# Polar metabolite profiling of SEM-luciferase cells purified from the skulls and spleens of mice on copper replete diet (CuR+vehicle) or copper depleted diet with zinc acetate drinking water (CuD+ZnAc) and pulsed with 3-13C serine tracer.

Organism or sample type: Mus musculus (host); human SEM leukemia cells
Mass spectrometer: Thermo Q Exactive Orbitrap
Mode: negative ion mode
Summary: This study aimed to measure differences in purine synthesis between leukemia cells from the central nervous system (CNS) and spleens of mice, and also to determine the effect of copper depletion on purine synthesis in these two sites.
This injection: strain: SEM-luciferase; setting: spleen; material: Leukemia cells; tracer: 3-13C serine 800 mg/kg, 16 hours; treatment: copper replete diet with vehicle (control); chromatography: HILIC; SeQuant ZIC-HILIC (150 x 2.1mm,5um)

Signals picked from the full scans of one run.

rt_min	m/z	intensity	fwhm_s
2.85	124.994	1.7e7	11
2.85	167.989	5.9e6	22
2.85	138.969	4.5e6	25
2.87	154.963	1.1e8	22
2.87	228.951	7.0e7	21
2.87	126.968	4.1e7	23
2.87	365.976	3.9e7	18
2.87	292.965	3.6e7	22
2.87	274.985	2.1e7	19
2.87	382.949	2.0e7	21
2.87	289.954	1.2e7	25
2.87	291.957	8.2e6	24
2.87	200.956	5.7e6	21
2.87	141.956	4.6e6	17
2.89	426.938	4.5e8	18
2.89	184.961	1.6e8	23
2.89	142.963	3.9e7	17
2.89	338.958	2.3e7	19
2.89	136.004	2.3e7	11
2.89	82.996	1.5e7	17
2.89	378.989	1.1e7	16
2.89	111.995	1.0e7	11
2.89	92.014	3.7e6	32
2.91	169.992	9.4e7	10
2.91	410.961	4.0e7	14
2.91	114.968	1.5e7	19
2.91	381.971	1.5e7	15
2.91	153.992	9.3e6	15
2.91	154.985	7.0e6	11
2.91	212.965	5.6e6	13
2.91	108.975	4.6e6	25
2.91	618.958	3.7e6	16
2.92	153.007	8.1e6	28
2.92	150.986	5.2e6	23
2.94	294.961	4.9e6	19
2.96	319.970	1.8e7	18
2.96	416.948	7.2e6	17
2.96	113.961	5.5e6	17
2.96	321.986	5.3e6	23
2.98	110.991	1.9e8	63
2.98	122.991	7.3e7	14
2.98	107.992	2.9e7	64
2.98	154.985	1.0e7	7
2.98	155.976	8.4e6	56
3.00	822.915	1.2e7	29
3.04	140.982	2.0e7	9
3.04	124.994	2.0e7	29
3.06	152.989	1.9e8	30
3.06	164.018	5.6e6	31
3.08	168.984	3.7e7	104
3.08	229.959	1.4e7	49
3.08	812.924	1.2e7	48
3.08	135.987	9.3e6	52
3.08	258.091	6.1e6	10
3.12	122.991	7.6e7	11
3.12	231.983	2.1e7	100
3.12	185.969	9.3e6	83
3.12	175.010	7.2e6	96
3.12	177.979	6.5e6	46
3.12	824.912	4.3e6	34
3.13	257.872	5.3e6	18
3.13	257.956	4.1e6	16
3.15	520.965	4.4e6	19
3.17	154.985	9.7e6	78
3.19	123.986	4.7e6	59
3.21	170.010	4.0e6	11
3.25	196.979	7.9e7	95
3.25	122.991	7.6e7	7
3.25	301.012	1.1e7	91
3.25	394.988	9.8e6	21
3.25	151.981	9.5e6	94
3.25	197.977	8.4e6	28
3.25	352.982	6.5e6	76
3.25	154.997	4.6e6	23
3.29	129.020	8.4e6	13
3.29	257.872	6.9e6	18
3.31	152.989	1.9e8	79
3.33	139.990	3.8e7	50
3.33	197.983	4.2e6	29
3.36	205.987	4.4e7	101
3.36	216.979	1.7e7	94
3.36	204.979	1.3e7	98
3.36	214.988	6.9e6	13
3.36	258.004	6.4e6	57
3.36	234.985	6.2e6	16
3.38	305.971	7.9e6	72
3.38	138.992	5.0e6	28
3.42	257.982	4.0e9	102
3.42	169.992	2.4e8	81
3.42	197.987	2.3e8	104
3.42	275.980	8.7e7	102
3.42	213.992	2.1e7	99
3.42	260.969	6.8e6	9
3.44	139.986	6.0e6	85
3.44	228.008	4.7e6	57
3.44	235.978	4.6e6	96
3.46	245.982	2.4e7	94
3.46	398.957	6.1e6	71
3.46	256.975	5.6e6	46
3.48	232.974	5.3e7	100
3.48	257.968	3.2e7	101
3.48	153.992	9.8e6	36
3.48	394.758	3.7e6	30
3.50	350.976	3.5e8	100
3.50	273.977	8.5e7	102
3.50	199.983	1.3e7	103
3.50	226.010	3.9e6	53
3.52	258.000	1.1e7	91
3.52	277.996	9.1e6	88
3.52	228.979	8.6e6	94
3.52	202.987	4.4e6	50
3.54	229.987	2.4e8	102
3.54	260.988	4.4e7	99
3.54	257.993	2.0e7	95
3.54	106.996	1.3e7	100
3.54	203.995	1.1e7	95
3.54	201.002	1.1e7	94
3.54	184.023	5.1e6	26
3.56	233.982	4.0e7	100
3.56	261.982	3.3e7	98
3.57	303.975	7.1e7	102
3.57	257.872	7.3e6	13
3.59	207.983	6.5e6	56
3.59	257.960	6.1e6	96
3.61	162.002	7.4e6	72
3.61	232.993	5.8e6	69
3.61	258.008	4.8e6	18
3.63	199.010	2.4e7	98
3.65	138.020	3.5e7	100
3.65	230.990	3.1e7	98
3.65	174.002	5.9e6	91
3.67	200.018	3.5e7	100
3.67	227.005	2.5e7	99
3.67	230.982	1.7e7	92
3.67	171.988	1.4e7	98
3.67	257.964	1.2e7	100
3.67	138.992	4.7e6	57
3.67	790.972	4.4e6	8
3.67	257.952	3.9e6	18
3.75	140.982	2.8e7	76
3.75	215.995	1.1e7	57
3.75	234.970	7.1e6	60
3.75	225.997	5.7e6	57
3.77	242.982	2.7e7	95
3.77	217.987	2.5e7	98
3.77	228.997	7.4e6	93
3.78	138.986	5.8e8	61
3.78	124.994	1.3e7	69
3.78	233.977	4.4e6	91
3.80	153.997	5.0e8	57
3.80	257.971	2.8e7	100
3.80	309.985	1.1e7	84
3.80	201.992	9.8e6	93
3.80	257.868	6.2e6	9
3.82	308.991	1.0e7	88
3.82	189.992	8.1e6	28
3.82	154.997	6.3e6	26
3.82	164.072	5.5e6	29
3.84	277.976	1.0e7	72
3.84	398.968	7.0e6	14
3.84	174.984	6.2e6	30
3.84	226.010	3.8e6	26
3.86	262.989	4.5e6	49
3.92	278.984	5.3e6	65
3.96	172.023	1.5e7	96
3.98	394.924	5.1e6	29
4.00	308.982	6.8e7	96
4.00	155.000	4.0e7	91
4.00	257.868	5.6e6	25
4.00	200.014	4.7e6	54
4.00	394.751	4.1e6	39
4.01	397.965	4.5e7	88
4.01	189.979	4.2e6	26
4.03	110.991	1.4e8	23
4.03	394.945	2.1e7	84
4.03	261.975	1.1e7	7
4.03	261.996	7.1e6	42
4.03	188.984	4.8e6	33
4.05	258.093	6.5e6	39
4.07	87.885	3.0e7	60
4.07	87.884	1.8e7	47
4.09	394.966	3.3e9	88
4.09	276.989	4.2e7	81
4.09	87.997	9.6e6	42
4.09	790.972	5.4e6	10
4.11	122.991	6.4e7	30
4.11	260.981	5.0e7	102
4.11	795.941	5.6e6	30
4.13	153.997	5.1e8	44
4.13	791.018	7.3e6	44
4.13	395.001	7.0e6	22
4.13	306.968	5.8e6	95
4.13	236.969	4.9e6	61
4.17	154.996	4.3e6	17
4.21	87.995	5.5e6	61
4.22	306.986	7.6e8	96
4.22	260.993	4.1e7	79
4.22	87.997	1.0e7	17
4.22	98.743	5.8e6	86
4.24	394.939	2.2e7	88
4.26	790.943	9.0e8	61
4.26	87.885	3.3e7	18
4.26	153.993	7.3e6	54
4.28	107.992	1.5e7	31
4.28	205.974	5.1e6	15
4.30	123.999	1.2e7	89
4.30	394.932	9.0e6	50
4.32	84.975	4.3e6	9
4.34	138.986	5.4e8	32
4.34	307.990	9.4e7	92
4.34	231.990	4.2e7	96
4.34	155.993	2.6e7	93
4.34	212.984	7.7e6	14
4.34	258.004	5.3e6	31
4.34	198.002	4.6e6	14
4.36	259.978	3.5e8	102
4.36	169.992	2.2e8	16
4.36	110.991	1.3e8	22
4.36	198.990	1.9e7	100
4.36	244.974	1.4e7	94
4.36	134.007	5.1e6	17
4.36	307.005	4.8e6	13
4.40	257.996	2.8e7	96
4.40	274.980	1.4e7	87
4.42	208.974	5.7e6	14
4.44	171.015	7.6e6	93
4.44	226.009	5.6e6	17
4.44	126.986	4.1e6	6
4.47	228.013	2.8e7	50
4.47	269.040	9.9e6	31
4.47	257.870	5.1e6	16
4.47	339.201	3.8e6	37
4.49	130.088	2.5e7	13
4.49	272.003	9.2e6	32
4.49	123.995	3.9e6	15
4.51	154.997	4.0e6	13
4.57	178.992	1.9e7	42
4.57	148.994	7.6e6	39
4.57	184.961	6.9e6	33
4.57	311.169	6.1e6	47
4.57	229.016	4.6e6	34
4.57	94.981	3.9e6	17
4.61	812.925	1.1e7	60
4.63	181.992	4.7e6	33
4.66	89.025	1.3e7	17
4.68	147.030	7.8e6	21
4.68	813.927	4.3e6	65
4.72	137.105	6.8e6	28
4.76	153.997	2.0e8	43
4.89	426.938	2.4e7	44
4.89	89.025	1.5e7	13
4.89	416.948	8.8e6	90
4.95	203.083	1.0e7	20
4.97	110.991	2.9e7	3
4.99	148.044	4.5e6	22
5.03	110.991	3.4e7	5
5.05	89.025	1.7e7	9
5.10	110.991	3.4e7	9
5.10	139.990	9.8e6	10
5.12	130.088	5.5e6	39
5.16	89.025	1.6e7	6
5.22	110.991	2.4e7	23
5.26	177.041	7.9e6	24
5.30	142.999	8.0e6	6
5.32	112.988	4.7e6	6
5.33	89.025	1.5e7	18
5.33	139.990	6.3e6	12
5.43	129.020	4.1e7	10
5.43	99.009	1.3e7	8
5.49	233.031	2.1e7	31
5.49	112.988	1.7e7	12
5.49	99.009	1.5e7	6
5.49	111.009	1.5e7	12
5.49	586.994	8.6e6	61
5.49	85.030	6.1e6	12
5.49	347.027	4.4e6	20
5.51	129.020	4.8e7	16
5.51	758.971	9.6e6	81
5.51	87.885	5.2e6	30
5.51	409.044	4.6e6	25
5.53	142.999	3.0e7	25
5.53	145.015	8.0e6	20
5.55	173.009	3.6e7	24
5.55	147.030	1.1e7	16
5.55	190.036	9.2e6	24
5.60	155.000	4.2e6	23
5.62	116.072	9.7e6	6
5.66	147.030	9.1e6	12
5.68	99.009	1.0e7	8
5.87	116.072	3.4e7	26
5.87	110.991	9.5e6	6
5.93	128.036	5.6e6	87
6.01	89.025	7.4e6	13
6.01	112.988	3.9e6	9
6.03	75.009	8.9e6	16
6.05	114.056	4.2e7	24
6.06	128.036	8.0e6	46
6.10	362.994	1.6e7	86
6.10	391.034	1.3e7	17
6.10	275.014	1.2e7	107
6.14	364.992	1.1e8	15
6.14	146.046	1.2e7	15
6.16	274.001	1.7e7	8
6.16	101.025	7.0e6	36
6.16	383.048	6.9e6	44
6.16	321.002	5.4e6	14
6.16	119.035	5.3e6	22
6.16	518.965	5.0e6	14
6.16	230.011	4.7e6	8
6.18	333.020	9.4e6	13
6.18	123.999	5.8e6	25
6.18	152.996	5.5e6	14
6.20	303.037	7.3e6	21
6.20	289.030	4.9e6	14
6.20	135.030	4.3e6	55
6.20	112.988	4.1e6	11
6.20	115.004	3.9e6	18
6.22	191.020	5.0e7	40
6.22	129.020	4.7e7	56
6.22	111.009	9.1e6	35
6.22	99.009	6.2e6	18
6.26	261.062	1.5e8	20
6.28	257.982	2.9e8	5
6.28	180.067	4.9e7	14
6.28	105.019	4.9e7	13
6.28	138.986	3.9e7	5
6.28	171.030	2.7e7	20
6.28	350.976	1.9e7	5
6.28	169.992	1.7e7	5
6.28	229.987	1.6e7	5
6.28	461.076	1.2e7	21
6.28	181.992	1.1e7	18
6.28	325.185	1.0e7	70
6.28	330.048	1.0e7	9
6.28	190.094	9.5e6	14
6.28	305.033	9.4e6	13
6.28	228.013	9.2e6	5
6.28	110.991	8.8e6	5
6.28	311.170	7.8e6	73
6.28	275.980	7.1e6	5
6.28	242.029	6.1e6	10
6.28	138.002	5.7e6	22
6.28	339.201	5.6e6	70
6.28	790.943	5.4e6	5
6.28	219.032	5.3e6	10
6.28	273.977	5.0e6	5
6.28	122.991	4.9e6	5
6.28	303.975	4.7e6	5
6.28	178.992	4.0e6	5
6.28	196.979	3.9e6	5
6.31	375.075	4.3e6	13
6.39	323.063	1.1e7	22
6.39	259.046	6.0e6	31
6.39	255.234	4.2e6	69
6.47	147.030	1.8e7	28
6.52	147.030	1.8e7	9
6.58	99.009	4.5e6	22
6.62	190.036	2.0e7	60
6.62	130.015	1.6e7	29
6.64	138.986	1.4e7	21
6.64	105.019	6.1e6	28
6.64	426.939	4.9e6	5
6.68	287.053	4.9e6	14
6.77	167.021	1.6e7	17
6.77	111.009	6.1e6	12
6.77	106.996	5.5e6	38
6.79	363.039	9.4e6	16
6.83	106.996	6.6e6	6
6.85	335.044	3.6e7	24
6.85	334.047	9.5e6	24
6.85	337.059	9.4e6	23
6.85	102.056	5.4e6	17
6.87	195.051	9.6e6	28
6.89	355.053	4.9e6	28
6.89	403.557	4.7e6	20
6.91	163.025	1.1e8	32
6.91	197.987	9.7e7	66
6.91	307.049	5.1e7	24
6.91	245.044	4.7e7	29
6.91	165.041	4.5e7	35
6.91	316.992	3.8e7	20
6.91	173.010	3.7e7	46
6.91	103.004	2.7e7	25
6.91	309.064	1.2e7	30
6.93	153.997	3.7e7	45
6.95	135.030	2.1e8	31
6.95	94.981	1.4e7	53
6.95	306.052	1.3e7	25
6.95	320.999	7.2e6	22
6.97	279.054	5.1e7	31
6.97	278.057	1.3e7	31
7.12	181.072	4.2e6	14
7.20	289.996	1.2e7	36
7.20	154.015	5.8e6	18
7.25	96.970	9.8e6	8
7.29	309.047	7.9e6	15
7.29	339.058	3.8e6	21
7.31	87.009	7.6e6	37
7.31	281.052	6.3e6	10
7.33	319.049	5.1e6	16
